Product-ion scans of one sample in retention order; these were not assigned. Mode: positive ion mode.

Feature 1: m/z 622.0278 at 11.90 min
311.9453 2
331.9492 4
389.1720 2
393.9730 5
413.9781 4
415.9734 3
455.9896 3
476.0008 3
477.9971 6
540.0126 17
541.0125 3
558.0200 8
619.3644 3
622.0291 100

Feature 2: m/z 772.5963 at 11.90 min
133.9794 16
162.1357 14
162.9796 16
226.9519 20
342.2403 21
530.4169 14
577.5237 14
685.5229 17
704.6107 100
705.6202 54
706.9672 14
727.6035 16
728.4543 13
772.5870 21

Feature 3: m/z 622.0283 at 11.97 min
149.9422 3
168.0038 2
288.9332 2
290.9343 3
350.9560 3
393.9672 3
417.9742 2
455.9878 4
475.9934 3
477.9965 4
478.9907 4
540.0042 15
558.0258 4
622.0333 100

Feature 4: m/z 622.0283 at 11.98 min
125.9954 3
227.9270 5
296.8916 3
329.9693 3
393.9675 3
395.9660 7
415.9753 9
434.9778 3
455.9816 4
475.9883 6
477.9893 8
540.0062 11
558.0135 14
622.0302 100

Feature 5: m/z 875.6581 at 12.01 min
226.9514 8
255.1190 9
313.0939 7
339.1677 8
463.0028 7
675.0146 9
723.6360 13
725.5293 8
761.5210 7
763.5411 22
850.1143 8
872.5687 8
873.6438 28
875.6588 100

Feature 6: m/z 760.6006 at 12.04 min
158.9785 10
216.9988 9
429.3255 10
454.3524 11
554.9114 9
671.3325 9
692.4369 9
692.6155 100
693.5161 10
693.6388 55
694.6132 11
714.6169 19
715.5992 10
757.9546 10

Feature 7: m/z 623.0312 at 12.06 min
104.0672 13
178.9748 13
392.0235 14
393.9722 29
413.9626 25
455.9817 21
475.9923 19
477.9823 49
478.0229 16
540.0012 93
540.0559 18
557.9987 36
558.0660 15
623.0259 100

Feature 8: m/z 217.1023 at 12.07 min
103.9584 11
133.0822 11
144.0672 8
146.0804 4
148.1034 6
151.0808 11
152.9875 12
175.1320 8
176.0957 13
182.0813 7
217.1044 100

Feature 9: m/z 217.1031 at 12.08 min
120.8975 76
135.0685 76
135.0825 62
135.9214 53
171.0922 80
198.1191 100

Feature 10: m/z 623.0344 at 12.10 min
227.9622 11
268.9177 15
289.9439 13
351.9567 24
393.9643 18
413.9724 21
415.9692 28
475.9890 25
477.9854 41
539.9093 11
540.0052 100
541.0040 14
557.9648 19
558.0107 38

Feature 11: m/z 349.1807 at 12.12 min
128.9456 9
215.0011 6
237.1101 3
246.9233 10
257.1566 6
347.1566 8
347.1869 17
349.1812 100

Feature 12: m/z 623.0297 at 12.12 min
249.9956 9
331.9473 12
393.9694 30
413.9736 20
415.9708 15
455.9880 17
457.9842 14
475.9869 45
477.9901 28
478.9875 10
540.0081 69
541.0014 13
558.0190 27
623.0276 100

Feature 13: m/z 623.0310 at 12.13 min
274.9362 11
287.9559 14
289.9405 11
331.9559 18
351.9594 14
393.9650 17
413.9666 19
415.9639 18
456.9765 11
457.9830 16
475.9894 13
477.9842 42
540.0017 100
558.0117 15

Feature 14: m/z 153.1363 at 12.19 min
96.0837 20
111.0895 14
125.1038 15
134.0309 9
151.1494 8
153.1367 100

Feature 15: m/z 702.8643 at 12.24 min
137.1115 3
158.9613 21
160.9568 4
191.0656 3
226.9499 100
227.9528 3
294.9417 8
306.8966 3
360.8425 3
362.9427 10
430.9179 12
502.8143 3
575.5184 4
589.7162 3

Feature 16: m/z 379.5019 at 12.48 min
115.9576 100
186.8800 19
214.9048 23
250.9457 18
277.9684 22
281.8394 18
282.3208 17
295.9742 22
297.8260 18
307.9641 23
320.9651 18
327.9934 18
329.9832 23
351.9670 18

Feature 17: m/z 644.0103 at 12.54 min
214.9229 17
232.9221 11
246.8617 13
266.9101 12
270.0069 12
323.9141 9
365.8253 8
368.8247 8
477.6925 8
512.9975 10
531.7072 8
579.3322 9
602.0215 8
644.0134 100

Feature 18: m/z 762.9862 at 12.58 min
393.9689 8
519.9991 12
540.0039 23
602.0397 29
603.0267 14
617.9329 9
677.9650 100
678.9668 12
693.9883 10
695.9794 55
705.9986 9
721.9571 53
722.9522 19
739.9743 29

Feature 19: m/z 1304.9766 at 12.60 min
230.8988 10
622.0393 13
683.9401 16
684.9819 7
685.9557 11
688.7600 7
701.9619 100
702.9622 8
703.5859 8
703.9692 57
711.9637 50
712.9503 7
713.9771 18
867.9010 7

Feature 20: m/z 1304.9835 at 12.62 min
174.8882 8
564.7637 8
622.0345 8
683.9528 34
685.9668 11
701.9523 100
702.8974 10
702.9545 21
703.9476 59
704.9611 13
711.8900 9
711.9509 48
712.9171 8
713.9564 16

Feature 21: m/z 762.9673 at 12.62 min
540.0072 17
601.9781 18
602.0222 34
677.9183 18
677.9684 100
678.9767 24
695.9829 42
696.9793 15
706.0128 10
719.9700 10
721.9666 68
723.9608 20
739.9238 16
739.9729 19

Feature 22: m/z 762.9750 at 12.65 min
230.9007 16
265.9234 15
539.9836 20
540.0311 17
582.0102 16
601.9800 55
602.0167 56
622.0393 20
677.9484 100
678.9695 28
695.9081 22
695.9764 33
696.9360 21
721.9495 40

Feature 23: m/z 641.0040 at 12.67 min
220.9409 52
246.8748 61
250.8985 51
302.7869 59
329.9713 83
460.2437 56
490.7264 66
502.7669 59
521.6195 58
530.8904 62
532.1478 52
602.0392 100
616.8707 58
641.0065 54

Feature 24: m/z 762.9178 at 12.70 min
601.9666 22
674.3127 24
677.8940 28
678.0060 70
678.0637 52
679.0534 20
696.0735 27
721.7525 27
721.8780 46
721.9247 33
722.0245 100
740.0141 25
740.0717 21
741.0611 20

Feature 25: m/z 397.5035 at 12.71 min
113.9599 9
115.9535 100
133.9643 25
186.9527 7
246.9506 8
287.9478 15
289.9519 7
290.9162 6
311.9361 9
327.2060 7
355.9416 7
373.9240 7
373.9605 19
395.9772 8

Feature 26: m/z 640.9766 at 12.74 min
197.1472 32
208.1173 38
230.8909 42
292.7509 30
318.7506 67
334.8817 32
355.8675 31
376.8627 31
401.3347 61
438.9654 36
503.6899 43
540.3203 30
574.8182 47
602.0473 100

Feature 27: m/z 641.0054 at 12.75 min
160.9989 24
334.7961 29
444.9222 28
499.8494 28
510.8425 31
557.7827 23
566.9884 25
571.7810 43
582.0325 50
601.9077 33
602.0010 94
602.0457 100
603.0726 37
622.0415 28

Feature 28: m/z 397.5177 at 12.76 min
113.9551 43
115.9564 100
115.9823 20
117.9480 18
131.9586 24
133.9676 54
151.9748 28
277.9509 21
295.9827 34
298.9695 25
307.9665 31
308.9465 23
327.9802 19
371.8980 20

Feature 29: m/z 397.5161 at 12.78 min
113.9634 14
115.9556 100
131.9616 8
133.9588 12
157.9812 8
256.9445 8
277.9455 7
289.0016 8
295.9709 7
298.9664 20
308.9722 9
328.9911 14
329.3481 8
395.9469 11

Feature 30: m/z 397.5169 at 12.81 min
111.9726 14
115.9575 100
133.9662 70
177.9713 14
295.9923 15
298.9789 24
328.8839 16
328.9644 19
328.9940 14
346.9270 15
348.9242 15
348.9606 28
393.8974 16
394.0291 16

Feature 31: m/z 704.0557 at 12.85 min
276.8953 14
309.1677 16
372.7997 15
531.9976 17
601.9589 17
602.0274 14
622.0457 14
623.0117 11
623.9537 13
643.9933 100
645.0245 28
668.5730 12
677.9212 12
697.0251 12

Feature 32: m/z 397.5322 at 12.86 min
113.9603 23
115.9567 100
116.9544 18
133.9643 68
167.9957 20
177.9652 21
262.3292 14
277.9628 17
295.9895 15
307.9699 18
308.0040 14
328.9584 18
336.9525 14
393.9390 18

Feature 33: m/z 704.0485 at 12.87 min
230.8957 16
243.8525 13
368.9119 9
415.9951 10
495.1294 12
524.7322 10
562.9924 11
581.9224 9
601.9997 12
620.2974 9
622.0382 9
644.0073 100
644.9893 30
695.9693 16

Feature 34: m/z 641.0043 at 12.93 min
277.1285 13
311.9111 12
442.7588 12
454.9573 13
465.3335 19
477.9443 15
494.6700 14
499.9711 14
522.6382 13
529.7013 14
540.0050 13
542.0106 19
602.0242 100
640.9993 21

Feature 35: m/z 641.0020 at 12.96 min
224.9864 9
288.9354 10
413.1679 10
433.2499 8
455.9738 17
483.0984 8
483.8386 13
491.7644 8
522.0066 9
539.9907 13
562.0098 12
579.9600 7
602.0221 100
622.0334 12

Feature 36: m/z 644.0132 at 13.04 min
181.9491 9
270.9683 10
311.7990 10
320.7893 9
366.8649 7
456.9594 8
538.0148 11
563.0564 10
584.8959 9
602.0292 20
603.0351 12
637.9718 22
639.9611 8
644.0054 100

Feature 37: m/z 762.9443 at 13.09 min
478.9275 18
505.9476 18
539.9724 34
540.0250 22
602.0250 29
676.0130 18
677.9801 100
678.9731 26
695.9210 26
695.9767 48
721.9066 24
721.9620 58
722.0160 26
739.9918 39

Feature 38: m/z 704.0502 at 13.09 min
288.9381 19
374.8618 15
512.8276 17
584.3188 15
622.0297 18
640.9965 14
643.9139 43
643.9932 100
644.0759 25
644.1212 22
644.1552 27
644.9584 28
645.0087 49
699.0784 16

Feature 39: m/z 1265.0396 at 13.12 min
568.7162 9
573.2018 11
599.6652 9
601.9916 8
622.0540 10
644.0243 100
644.9586 31
645.0200 32
645.0853 11
645.9694 13
729.9061 8
730.0106 9
804.5994 12
1071.5762 13

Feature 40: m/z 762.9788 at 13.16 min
540.0295 25
601.9395 19
602.0419 18
603.0645 20
622.0452 23
677.8702 25
677.9737 80
678.9418 20
695.9929 42
706.0018 23
720.9706 15
721.9598 100
722.9836 17
739.9869 32

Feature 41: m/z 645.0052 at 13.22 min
148.1602 80
422.8539 81
459.7002 100
544.5477 70
552.8293 52
567.6337 77
603.0228 92
624.0033 61
642.0471 84

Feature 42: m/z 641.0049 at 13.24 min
298.9045 11
326.9002 10
387.8195 14
479.9730 9
492.6817 8
561.7532 22
582.0102 21
598.9438 12
601.9171 12
601.9413 12
602.0276 100
603.0092 10
603.0464 10
607.5858 15

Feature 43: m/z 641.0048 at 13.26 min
168.0046 18
391.7180 10
455.9857 11
473.6995 12
480.7352 9
486.7269 9
499.0305 11
532.7092 14
562.0398 11
582.0294 18
602.0245 100
602.0851 13
602.9874 27
603.0306 14

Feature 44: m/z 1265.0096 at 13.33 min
582.8124 7
593.9994 6
612.8106 18
621.5458 5
621.9366 7
622.0327 21
637.5880 7
642.8241 5
644.0046 100
644.9799 15
645.0163 20
740.3839 15
763.9871 8
920.8698 5

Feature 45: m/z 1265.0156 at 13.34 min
592.7243 11
614.9399 12
632.1938 9
643.9282 13
644.0082 100
644.9638 13
645.0270 9
645.0652 11
649.5450 13
667.7346 9
836.6888 11
899.8751 13
941.5780 11
1177.9626 10

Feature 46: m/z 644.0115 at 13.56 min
208.9272 13
249.9119 12
331.2195 14
351.9541 12
457.9685 12
492.8268 12
499.9882 12
522.0052 13
582.0053 26
602.0226 44
620.9403 15
637.9969 15
638.9829 18
644.0057 100

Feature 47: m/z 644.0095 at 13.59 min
204.9554 35
268.9016 37
289.9420 38
331.8484 33
336.8362 30
392.0112 25
417.7429 31
454.9813 40
538.0121 28
540.0113 60
562.9973 36
601.9410 30
602.0020 100
617.8664 23

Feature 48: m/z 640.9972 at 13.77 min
148.8692 22
290.9173 24
378.8526 24
505.0205 29
517.9934 17
538.5792 18
583.0374 24
601.9934 92
602.0449 100
602.2179 25
602.2957 22
603.0510 24
603.2061 19
617.8904 21

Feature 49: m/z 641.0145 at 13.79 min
518.0063 17
537.9846 19
540.0622 15
541.0321 16
541.9958 18
581.9298 22
600.2045 20
601.9520 34
602.0253 100
602.0757 56
602.2063 30
602.9906 20
603.1056 20
604.1156 22

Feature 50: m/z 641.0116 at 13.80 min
298.9192 20
309.8910 22
358.9015 17
517.9886 16
531.7341 21
538.0375 16
540.0232 18
602.0134 100
602.2305 15
602.9254 14
602.9778 25
603.0510 17
622.0518 19
641.0049 52

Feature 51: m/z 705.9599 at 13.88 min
450.9938 10
484.8526 8
489.8322 7
559.0173 8
601.9564 7
602.0797 10
622.0555 18
643.8431 8
643.9503 26
644.0267 100
645.0044 33
645.0637 20
686.0836 12
688.9349 7

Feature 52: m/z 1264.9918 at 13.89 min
286.8409 9
620.6100 9
622.0070 18
642.7646 8
643.9413 21
644.0060 100
644.0516 62
644.9904 13
645.0430 16
646.0176 10
705.9836 9
708.4398 6
1049.3446 6
1196.2102 6

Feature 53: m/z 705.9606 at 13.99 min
537.7477 9
582.0190 10
601.9673 8
602.0145 19
602.0676 14
603.1402 11
622.0054 9
644.0129 100
644.9934 14
645.0239 19
659.9988 9
685.9894 11
697.9726 14
705.9633 37

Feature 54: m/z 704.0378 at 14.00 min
307.6947 14
314.7809 12
344.8514 14
401.8139 14
448.9322 16
508.7437 14
598.0807 15
602.0104 25
644.0108 100
644.0929 16
685.8799 28
685.9506 22
686.9292 13
698.0014 15

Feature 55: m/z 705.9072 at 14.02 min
156.9651 10
495.8885 13
582.9848 13
601.8874 10
601.9309 13
601.9863 10
602.0509 20
622.0298 9
643.9116 43
644.0160 100
644.0597 56
644.9183 9
645.0050 39
646.0272 16

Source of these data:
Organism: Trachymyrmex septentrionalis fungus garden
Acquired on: maXis
Study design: Fungus garden extracts from Trachymyrmex septentrionalis ant colonies were profiled by LC-MS/MS to test an ion identity networking workflow. The design is observational across colonies, with methanol blanks and a standard mix.
Preparation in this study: Fungus gardens extracted with dichloromethane:methanol 2:1; UltiMate 3000 UPLC, Kinetex C18 1.7 um 50x2.1 mm column, maXis Q-TOF, ESI positive.
Latitude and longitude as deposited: 30.44 N, 84.50 W
Material: fungus garden
Method: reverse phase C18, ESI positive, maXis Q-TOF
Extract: dichloromethane-methanol 2:1
Data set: IIN - Fungus-growing T. septentrionalis Gardens Extracts LC-MS/MS
